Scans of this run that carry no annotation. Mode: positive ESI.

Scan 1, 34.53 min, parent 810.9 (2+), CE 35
strong (>30%): 736.4 680.0 737.0
medium (5-30%): 788.1 1164.5 722.4 665.8 1165.5 666.6 1065.4 1221.5 723.1 793.6 792.9

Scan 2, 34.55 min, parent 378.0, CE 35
strong (>30%): 310.0

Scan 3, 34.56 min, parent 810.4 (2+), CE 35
strong (>30%): 736.7 680.0
medium (5-30%): 722.6 1164.5 666.0 787.9 1165.6 788.6 793.6 1065.5 1221.6
weak (<5%): 728.1 680.9 801.7

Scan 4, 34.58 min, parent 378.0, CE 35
strong (>30%): 310.0

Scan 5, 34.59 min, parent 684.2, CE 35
strong (>30%): 401.1 648.9 418.7 265.0 666.3
medium (5-30%): 383.1 369.2 598.4 522.2 667.2 205.1 613.0 449.3 458.1

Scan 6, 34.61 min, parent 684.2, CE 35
strong (>30%): 401.1 265.1 419.0 383.2
medium (5-30%): 649.1 666.3 640.2 205.1 597.4 630.8 648.1 330.2 418.2 217.2

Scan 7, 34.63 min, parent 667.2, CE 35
strong (>30%): 605.2 649.3 635.2 510.3 418.3
medium (5-30%): 631.1 623.2 513.3 417.3 419.3 400.4 287.1 452.4 399.3

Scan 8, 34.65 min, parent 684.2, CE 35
strong (>30%): 401.1 265.0 418.9 666.2 648.6 205.1
medium (5-30%): 383.3 597.2 652.3 667.4 630.8 640.5 418.3 527.3

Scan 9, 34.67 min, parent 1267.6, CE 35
strong (>30%): 1105.3 1223.3 1249.4 1061.3 1091.5
medium (5-30%): 959.4 1032.6 1218.5 1121.3 1086.8 1235.2 781.5 1221.9 1087.8

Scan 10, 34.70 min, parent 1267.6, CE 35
strong (>30%): 1105.5 1249.4 959.4 1223.5
medium (5-30%): 1237.5 1087.5 1091.5 1113.0 1217.2 1104.6 1101.3 1183.3 793.4 969.5

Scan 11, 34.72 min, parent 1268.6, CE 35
strong (>30%): 1224.3 1105.8 1106.4 1250.6
medium (5-30%): 960.4 959.2 969.2 810.7 1249.9 1034.0 1218.6 704.4 1134.9 464.3

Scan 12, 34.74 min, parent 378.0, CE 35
strong (>30%): 309.9

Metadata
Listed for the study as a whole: Glycyrrhiza glabra, Glycyrrhiza pallidiflora, Glycyrrhiza uralensis
Mass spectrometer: LTQ-FT (Thermo Fisher Scientific)
Sample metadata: isolate: KDRI2022_SE34_GP0001; organism: Glycyrrhiza pallidiflora; tissue: leaf
Data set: Comparison of leaf metabolits among Glycyrrhiza species
Accession: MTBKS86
